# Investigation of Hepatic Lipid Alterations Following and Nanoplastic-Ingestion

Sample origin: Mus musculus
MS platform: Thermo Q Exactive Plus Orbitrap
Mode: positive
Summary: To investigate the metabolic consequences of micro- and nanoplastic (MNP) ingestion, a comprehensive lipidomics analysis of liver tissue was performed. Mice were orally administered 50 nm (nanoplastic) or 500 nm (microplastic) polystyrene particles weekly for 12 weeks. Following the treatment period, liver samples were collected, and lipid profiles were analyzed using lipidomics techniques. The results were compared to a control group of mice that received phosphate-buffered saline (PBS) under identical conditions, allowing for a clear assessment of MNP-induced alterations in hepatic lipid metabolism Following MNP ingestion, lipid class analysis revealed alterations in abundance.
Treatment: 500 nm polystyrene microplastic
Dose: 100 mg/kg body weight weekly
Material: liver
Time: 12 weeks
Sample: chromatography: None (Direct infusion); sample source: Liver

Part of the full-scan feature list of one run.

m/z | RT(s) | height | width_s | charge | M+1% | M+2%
384.7719 | 661 | 8.8e4 | 9 | - | - | -
430.3523 | 661 | 3.7e4 | 3 | - | - | -
407.3359 | 661 | 3.0e4 | 5 | - | - | -
417.2608 | 662 | 1.2e5 | 2 | - | - | -
419.2253 | 662 | 1.1e5 | 2 | - | - | -
400.2177 | 662 | 1.0e5 | 4 | - | - | -
430.0880 | 662 | 9.1e4 | 4 | - | - | -
416.2671 | 662 | 7.5e4 | 2 | - | - | -
384.3834 | 662 | 6.5e4 | 4 | - | - | -
419.1310 | 662 | 6.2e4 | 4 | - | - | -
408.1712 | 662 | 2.5e4 | 4 | - | - | -
387.2563 | 662 | 2.0e4 | 4 | - | - | -
424.2174 | 662 | 8.2e4 | 3 | - | - | -
406.1553 | 663 | 1.3e5 | 3 | - | - | -
428.3812 | 663 | 9.6e4 | 4 | - | - | -
393.1517 | 663 | 9.3e4 | 3 | - | - | -
403.2322 | 663 | 8.5e4 | 4 | - | - | -
391.1359 | 663 | 7.0e4 | 5 | - | - | -
426.4665 | 663 | 6.6e4 | 2 | - | - | -
414.3938 | 663 | 6.3e4 | 3 | - | - | -
418.2434 | 663 | 3.7e4 | 4 | - | - | -
414.3575 | 663 | 3.6e4 | 8 | - | - | -
385.1635 | 663 | 3.3e4 | 5 | - | - | -
410.2381 | 663 | 3.3e4 | 3 | - | - | -
403.2731 | 663 | 2.6e4 | 4 | - | - | -
388.3164 | 664 | 1.1e5 | 3 | - | - | -
403.1730 | 664 | 6.4e4 | 5 | - | - | -
396.1288 | 664 | 6.2e4 | 7 | - | - | -
386.2615 | 664 | 3.8e4 | 6 | - | - | -
398.3264 | 664 | 3.8e4 | 3 | - | - | -
427.2813 | 664 | 3.3e4 | 8 | - | - | -
401.2639 | 664 | 3.0e4 | 7 | - | - | -
396.2228 | 665 | 5.5e4 | 2 | - | - | -
386.2753 | 665 | 3.2e4 | 4 | - | - | -
419.1675 | 665 | 2.7e4 | 7 | - | - | -
427.3048 | 665 | 2.4e4 | 4 | - | - | -
419.2680 | 665 | 3.6e4 | 7 | - | - | -
390.1243 | 666 | 6.1e4 | 3 | - | - | -
383.2464 | 666 | 3.5e4 | 6 | - | - | -
430.2434 | 667 | 2.8e4 | 7 | - | - | -
407.1502 | 667 | 2.8e4 | 7 | - | - | -
391.1943 | 667 | 2.5e4 | 2 | - | - | -
415.2727 | 667 | 5.2e4 | 10 | - | - | -
412.2256 | 668 | 9.3e4 | 10 | - | - | -
418.2536 | 668 | 6.3e4 | 4 | - | - | -
407.1887 | 668 | 6.0e4 | 9 | - | - | -
413.2663 | 668 | 5.9e4 | 4 | - | - | -
396.2225 | 668 | 3.4e4 | 3 | - | - | -
420.2587 | 668 | 2.8e4 | 8 | - | - | -
422.3297 | 668 | 7.8e4 | 3 | - | - | -
396.2405 | 668 | 5.1e4 | 4 | - | - | -
389.1579 | 668 | 1.9e4 | 4 | - | - | -
388.3165 | 669 | 1.0e5 | 5 | - | - | -
430.2540 | 669 | 5.4e4 | 4 | - | - | -
428.3732 | 669 | 3.1e4 | 4 | - | - | -
426.2693 | 670 | 1.3e5 | 3 | - | - | -
427.3248 | 670 | 6.5e4 | 3 | - | - | -
